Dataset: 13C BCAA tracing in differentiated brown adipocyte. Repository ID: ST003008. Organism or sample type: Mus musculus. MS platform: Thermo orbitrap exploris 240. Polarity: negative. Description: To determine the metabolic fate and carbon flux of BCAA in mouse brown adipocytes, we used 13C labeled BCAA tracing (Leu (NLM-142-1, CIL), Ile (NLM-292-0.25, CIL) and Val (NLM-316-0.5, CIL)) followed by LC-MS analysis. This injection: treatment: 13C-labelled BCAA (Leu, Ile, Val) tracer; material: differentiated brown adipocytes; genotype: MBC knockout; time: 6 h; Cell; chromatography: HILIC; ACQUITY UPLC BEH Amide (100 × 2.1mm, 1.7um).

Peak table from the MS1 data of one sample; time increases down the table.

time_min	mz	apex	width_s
4.14	110.976	4.9e5	3
4.14	151.026	4.1e5	4
4.14	214.022	7.9e4	4
4.16	80.965	7.1e5	4
4.16	165.943	2.7e5	4
4.16	195.953	2.6e5	4
4.16	258.056	1.4e5	8
4.16	321.051	1.1e5	5
4.16	168.934	7.0e4	4
4.17	226.083	2.2e5	5
4.17	286.105	1.1e5	5
4.17	144.030	6.5e4	3
4.19	217.003	5.8e5	3
4.19	201.026	4.8e5	33
4.19	160.042	7.8e4	39
4.20	211.947	2.3e5	29
4.23	117.010	1.1e5	5
4.24	116.973	8.2e4	47
4.24	192.856	6.4e4	25
4.26	190.859	9.3e4	24
4.26	272.035	7.7e4	8
4.29	217.003	6.8e5	8
4.29	172.958	1.6e5	35
4.29	122.073	1.5e5	5
4.29	285.119	1.1e5	6
4.29	219.978	8.4e4	26
4.29	283.029	7.3e4	19
4.29	261.075	6.3e4	6
4.30	267.074	7.3e5	5
4.30	330.069	1.5e5	5
4.30	179.038	1.0e5	31
4.30	299.007	8.6e4	19
4.30	349.076	7.1e4	5
4.30	174.993	6.4e4	23
4.31	132.029	2.4e5	12
4.31	92.928	2.1e5	6
4.31	94.925	1.3e5	13
4.31	167.837	1.3e5	24
4.31	303.050	1.2e5	5
4.31	163.061	6.3e4	7
4.34	201.026	5.6e5	7
4.34	155.002	5.4e5	11
4.34	192.959	9.1e4	24
4.34	176.981	7.3e4	28
4.34	170.833	6.5e4	31
4.36	182.930	3.3e5	5
4.36	155.911	9.0e4	4
4.36	163.840	8.5e4	17
4.36	165.837	8.4e4	24
4.36	157.908	6.9e4	4
4.37	117.010	1.6e5	12
4.40	192.998	1.4e5	6
4.40	216.990	1.2e5	6
4.40	189.971	1.2e5	6
4.40	313.052	1.1e5	6
4.41	203.085	1.0e6	4
4.41	288.986	5.7e5	5
4.41	115.021	5.1e5	5
4.41	71.014	4.3e5	7
4.41	190.052	4.2e5	4
4.41	307.035	3.7e5	6
4.41	291.057	3.3e5	6
4.41	433.144	3.2e5	3
4.41	244.026	2.3e5	4
4.41	787.284	2.2e5	4
4.41	174.002	2.2e5	9
4.41	293.034	2.0e5	3
4.41	488.092	1.8e5	5
4.41	243.968	1.6e5	3
4.41	114.024	1.2e5	5
4.41	185.012	1.2e5	7
4.41	211.009	1.1e5	6
4.41	125.900	9.0e4	10
4.43	87.009	8.2e5	7
4.43	217.012	2.6e5	8
4.43	247.014	2.5e5	14
4.43	277.024	2.4e5	9
4.43	270.976	1.6e5	4
4.43	287.990	1.4e5	6
4.43	114.020	1.2e5	12
4.43	432.148	1.1e5	3
4.43	279.973	1.1e5	6
4.43	331.033	9.2e4	5
4.43	146.983	8.2e4	9
4.44	512.336	4.9e5	4
4.44	155.010	1.4e5	3
4.45	189.058	7.8e5	10
4.45	188.061	1.8e5	11
4.45	225.927	1.6e5	33
4.45	224.079	1.5e5	9
4.45	118.993	7.3e4	111
4.47	171.028	5.5e5	8
4.47	261.047	2.2e5	9
4.47	231.036	1.7e5	16
4.47	240.036	7.8e4	21
4.47	129.017	7.4e4	6
4.47	89.047	6.7e4	3
4.48	133.031	1.6e5	6
4.48	213.052	7.5e4	15
4.48	162.940	6.7e4	11
4.51	103.040	1.1e5	3
4.51	182.989	1.1e5	70
4.53	117.010	1.5e5	6
4.53	176.002	7.0e4	5
4.54	216.990	2.5e5	5
4.54	214.016	2.0e5	6
4.54	189.971	1.5e5	5
4.54	165.982	9.4e4	6
4.54	287.014	7.9e4	3
4.54	127.001	7.5e4	7
4.55	257.034	1.2e5	3
4.55	290.002	9.7e4	7
4.55	274.024	8.1e4	6
4.58	284.063	3.9e5	7
4.58	119.947	2.7e5	7
4.58	257.044	1.8e5	6
4.62	76.040	6.1e5	3
4.62	205.071	3.5e5	3
4.62	106.050	2.4e5	3
4.62	273.066	7.9e4	4
4.62	204.075	7.6e4	3
4.62	336.062	7.0e4	5
4.64	117.010	1.3e5	8
4.65	526.166	3.4e5	4
4.65	124.984	1.4e5	20
4.65	103.031	1.1e5	18
4.65	251.075	1.0e5	18
4.65	102.028	7.0e4	24
4.66	217.003	9.5e5	13
4.66	599.321	8.6e4	5
4.66	129.031	7.3e4	39
4.68	597.305	1.9e5	4
4.71	134.047	9.6e5	15
4.71	204.000	6.9e4	23
4.72	242.078	3.2e5	4
4.72	299.007	1.5e5	13
4.72	283.029	1.2e5	21
4.72	219.978	1.2e5	24
4.73	571.290	1.1e5	5
4.75	243.062	2.8e5	5
4.75	190.072	1.1e5	6
4.75	306.058	7.6e4	5
4.76	119.947	2.4e5	17
4.76	117.010	1.0e5	14
4.76	569.274	8.2e4	4
4.78	201.026	8.0e5	18
4.78	218.006	7.3e4	16
4.78	318.104	6.5e4	7
4.79	174.992	1.0e5	23
4.81	88.004	1.5e5	3
4.82	194.906	1.7e5	7
4.82	144.030	1.2e5	8
4.82	126.020	7.9e4	8
4.83	305.056	3.2e5	10
4.83	368.051	2.2e5	7
4.83	99.006	1.1e5	16
4.83	179.038	9.6e4	3
4.85	143.991	9.7e4	30
4.85	181.009	7.8e4	8
4.89	172.958	1.7e5	61
4.89	116.973	1.0e5	25
4.93	209.949	3.8e5	4
4.93	190.072	2.5e5	4
4.95	186.046	9.8e5	4
4.95	163.072	6.2e5	3
4.95	87.020	6.2e5	7
4.95	160.062	2.3e5	3
4.95	275.035	9.2e4	11
4.95	526.166	6.4e4	5
4.96	147.045	6.5e5	4
4.96	246.075	4.5e5	6
4.96	202.085	2.5e5	4
4.96	202.072	2.3e5	5
4.96	150.016	2.1e5	6
4.96	273.067	1.7e5	6
4.96	336.062	1.6e5	7
4.96	306.084	1.5e5	7
4.96	213.052	1.4e5	10
4.96	202.071	1.4e5	4
4.96	256.094	1.2e5	5
4.96	351.132	1.2e5	3
4.96	165.069	1.1e5	3
4.96	341.032	1.0e5	5
4.96	204.064	1.0e5	6
4.96	222.030	1.0e5	6
4.96	257.044	9.5e4	9
4.96	319.090	8.7e4	7
4.96	260.060	8.5e4	4
4.96	189.058	8.2e4	5
4.96	341.083	8.1e4	7
4.96	309.043	7.4e4	5
4.96	262.049	7.4e4	5
4.96	411.141	6.5e4	4
4.96	122.997	6.3e4	4
4.96	344.135	6.3e4	4
4.97	171.116	9.4e5	4
4.97	330.116	3.7e5	4
4.97	285.086	2.9e5	4
4.97	261.041	2.5e5	3
4.97	294.040	2.4e5	6
4.97	114.936	2.2e5	16
4.97	258.056	1.9e5	11
4.97	322.061	1.8e5	7
4.97	303.097	1.4e5	4
4.97	288.060	1.3e5	3
4.97	390.143	1.1e5	3
4.97	254.125	1.1e5	4
4.97	154.089	1.0e5	3
4.97	249.049	9.9e4	7
4.97	195.041	9.4e4	8
4.97	116.935	9.1e4	13
4.97	263.039	7.5e4	3
4.97	170.109	7.4e4	4
4.97	357.035	6.5e4	7
4.97	398.123	6.5e4	5
4.97	276.030	6.3e4	5
4.99	283.079	7.9e5	6
4.99	115.004	5.4e5	6
4.99	256.060	2.5e5	7
4.99	135.051	9.5e4	46
5.03	186.046	4.2e5	7
5.03	201.088	1.4e5	7
5.04	209.949	4.3e5	5
5.04	119.947	3.8e5	12
5.04	356.111	2.6e5	4
5.04	170.024	2.1e5	5
5.04	163.840	2.0e5	4
5.04	96.970	2.0e5	12
5.04	92.928	1.8e5	3
5.04	134.895	1.7e5	9
5.04	165.837	1.7e5	4
5.04	170.833	1.6e5	6
5.04	208.935	1.5e5	4
5.04	94.925	1.3e5	3
5.04	132.868	1.2e5	10
5.04	286.051	1.2e5	4
5.04	168.836	1.2e5	3
5.04	297.032	9.8e4	3
5.04	162.839	8.8e4	3
5.04	182.930	8.7e4	3
5.04	190.859	8.6e4	2
5.04	270.052	8.2e4	5
5.04	330.919	7.4e4	3
5.06	261.055	1.0e6	5
5.06	218.111	9.0e5	4
5.06	383.131	6.1e5	4
5.06	197.043	5.9e5	29
5.06	163.072	5.2e5	3
5.06	294.097	5.0e5	5
5.06	279.084	4.7e5	3
5.06	123.902	4.1e5	9
5.06	202.084	3.6e5	3
5.06	285.094	2.7e5	4
5.06	295.204	2.4e5	3
5.06	146.046	2.3e5	3
5.06	232.095	2.1e5	4
5.06	324.051	1.8e5	5
5.06	371.190	1.7e5	4
5.06	355.212	1.7e5	4
5.06	234.085	1.5e5	4
5.06	125.900	1.4e5	11
5.06	86.025	1.3e5	5
5.06	276.066	1.3e5	5
5.06	137.105	1.1e5	4
5.06	258.075	1.1e5	5
5.06	194.066	1.0e5	4
5.06	321.051	1.0e5	12
5.06	176.100	1.0e5	4
5.06	125.899	9.7e4	13
5.06	212.091	8.9e4	4
5.06	318.061	8.4e4	5
5.06	227.067	8.2e4	9
5.06	212.835	8.0e4	2
5.06	222.098	8.0e4	4
5.06	134.865	7.6e4	5
5.06	103.004	6.9e4	57
5.06	274.143	6.4e4	4
5.07	242.052	8.5e5	7
5.07	278.119	3.3e5	6
5.07	282.085	3.2e5	4
5.07	308.056	2.8e5	15
5.07	179.038	1.5e5	18
5.07	316.171	1.5e5	4
5.07	221.085	1.1e5	5
5.07	376.100	1.1e5	6
5.07	300.114	9.9e4	4
5.07	235.954	8.5e4	6
5.07	371.051	8.4e4	4
5.07	453.193	8.3e4	4
5.07	254.075	8.2e4	5
5.07	147.947	7.7e4	23
5.07	345.080	7.0e4	6
5.08	161.009	1.7e5	5
5.08	360.122	7.8e4	6
5.11	330.116	9.0e5	5
5.11	160.062	4.6e5	3
5.11	303.097	3.6e5	6
5.11	305.094	1.0e5	4
5.11	327.141	8.0e4	4
5.12	88.040	4.2e5	3
5.12	202.072	3.9e5	9
5.12	306.131	8.8e4	4
5.14	201.026	9.6e5	16
5.14	459.196	9.0e5	3
5.14	445.200	8.9e5	3
5.14	202.085	7.2e5	4
5.14	276.062	5.2e5	4
5.14	203.074	3.9e5	5
5.14	283.103	3.6e5	4
5.14	203.086	3.4e5	4
5.14	318.029	3.1e5	4
5.14	398.167	2.6e5	4
5.14	203.087	2.1e5	3
5.14	376.092	2.1e5	8
5.14	444.203	2.0e5	3
5.14	202.089	2.0e5	4
5.14	281.110	1.7e5	3
5.14	435.198	1.7e5	3
5.14	282.097	1.6e5	9
5.14	278.059	1.5e5	9
5.14	544.174	1.4e5	3
5.14	202.090	1.0e5	16
5.14	298.030	1.0e5	4
5.14	475.170	1.0e5	3
5.14	517.155	1.0e5	3
5.14	221.111	9.7e4	3
5.14	416.022	9.4e4	131
5.14	194.046	8.9e4	14
5.14	535.182	8.8e4	3
5.14	292.036	7.6e4	8
5.14	316.072	7.3e4	8
5.14	166.015	7.3e4	22
5.14	363.141	7.2e4	9
5.14	360.115	6.9e4	4
5.14	358.065	6.9e4	9
5.14	427.120	6.6e4	4
5.15	428.177	2.2e5	7
5.15	319.055	1.4e5	4
5.15	281.091	1.2e5	12
5.15	458.095	8.4e4	8
5.15	538.157	7.7e4	4
5.17	242.078	1.2e5	12
5.18	272.062	7.4e5	5
5.18	245.043	4.4e5	3
5.18	75.009	3.5e5	52
5.18	247.040	1.3e5	6
5.18	209.067	7.3e4	9
5.21	459.196	5.8e5	3
5.21	382.109	1.7e5	9
5.21	88.004	9.4e4	7
5.21	398.083	7.9e4	4
5.22	445.200	8.2e5	3
5.22	155.002	7.0e5	60
5.22	88.040	5.8e5	3
5.22	255.084	5.0e5	3
5.22	332.097	4.4e5	4
5.22	203.074	4.3e5	5
5.22	385.072	3.4e5	3
5.22	321.081	3.1e5	4
5.22	219.101	2.8e5	3
5.22	444.204	2.6e5	3
5.22	244.100	1.8e5	4
5.22	146.082	1.8e5	3
5.22	364.124	1.6e5	4
5.22	316.081	1.6e5	9
5.22	379.172	1.3e5	3
5.22	541.199	8.5e4	7
5.22	372.177	8.3e4	4
5.22	171.103	7.5e4	21
5.22	384.076	7.2e4	9
5.22	256.236	6.8e4	118
5.24	182.032	6.6e5	4
5.24	160.062	4.4e5	4
5.24	123.902	3.9e5	7
5.24	179.038	1.8e5	12
5.24	234.084	1.8e5	4
5.24	232.095	1.7e5	4
5.24	295.204	1.6e5	3
5.24	355.212	1.5e5	4
5.24	371.190	1.3e5	3
5.24	134.101	8.2e4	4
5.24	201.071	7.1e4	5
5.24	194.066	7.0e4	5
5.24	126.056	6.9e4	6
5.25	222.135	8.7e5	3
5.25	294.097	5.3e5	5
5.25	278.119	4.6e5	5
5.25	216.088	2.6e5	3
5.25	299.229	2.1e5	3
5.25	221.085	2.0e5	4
5.25	376.100	1.6e5	5
5.25	228.084	1.3e5	3
5.25	137.105	1.0e5	4
5.25	176.100	9.3e4	3
5.25	153.067	7.4e4	6
5.25	305.074	7.1e4	6
5.25	254.075	6.5e4	8
5.27	360.122	1.3e5	7
5.27	318.104	9.3e4	4
5.28	219.978	1.4e5	20
